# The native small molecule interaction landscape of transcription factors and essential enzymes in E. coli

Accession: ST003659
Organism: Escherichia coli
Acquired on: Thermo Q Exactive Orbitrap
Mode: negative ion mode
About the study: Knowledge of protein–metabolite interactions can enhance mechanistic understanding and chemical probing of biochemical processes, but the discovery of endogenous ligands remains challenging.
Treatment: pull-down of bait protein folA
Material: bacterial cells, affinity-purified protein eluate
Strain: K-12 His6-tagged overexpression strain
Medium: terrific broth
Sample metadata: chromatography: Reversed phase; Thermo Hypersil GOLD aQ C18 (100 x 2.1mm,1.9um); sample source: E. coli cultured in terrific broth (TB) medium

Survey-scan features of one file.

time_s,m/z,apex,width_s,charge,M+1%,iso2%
416,244.997,4.9e4,28,-,-,-
416,210.076,4.4e4,69,-,-,-
416,380.032,4.2e4,31,-,-,-
417,519.272,1.2e5,5,-,-,-
417,212.165,5.4e4,5,-,-,-
417,149.955,4.8e4,120,-,-,-
417,202.071,4.7e4,93,-,-,-
417,317.037,4.0e4,11,-,-,-
417,431.229,3.3e4,14,-,-,-
417,186.040,3.0e4,154,-,-,-
417,215.837,2.9e4,34,-,-,-
417,287.150,2.8e4,6,-,-,-
417,353.269,2.4e4,9,-,-,-
419,314.939,1.1e5,5,-,-,-
419,167.850,8.0e4,137,-,-,-
419,367.285,7.2e4,9,-,-,-
419,277.181,5.9e4,11,-,-,-
419,171.847,4.2e4,61,-,-,-
419,327.163,3.3e4,6,-,-,-
419,235.871,3.2e4,9,-,-,-
419,229.127,3.0e4,42,-,-,-
420,563.299,6.7e4,5,-,-,-
420,205.071,5.1e4,190,-,-,-
420,243.196,4.0e4,7,-,-,-
420,385.296,3.7e4,11,-,-,-
421,355.285,1.3e5,7,-,-,-
421,441.322,3.8e4,9,-,-,-
421,283.228,3.4e4,20,-,-,-
422,430.973,4.6e4,5,-,-,-
422,249.149,4.5e4,7,-,-,-
422,293.124,3.8e4,38,-,-,-
422,258.818,2.7e4,12,-,-,-
423,143.914,5.4e4,67,-,-,-
423,194.988,3.5e4,69,-,-,-
423,227.055,3.1e4,10,-,-,-
423,180.066,2.8e4,22,-,-,-
425,163.075,1.1e5,31,-,-,-
425,169.848,1.1e5,152,-,-,-
425,251.132,7.2e4,5,-,-,-
425,425.327,6.3e4,13,-,-,-
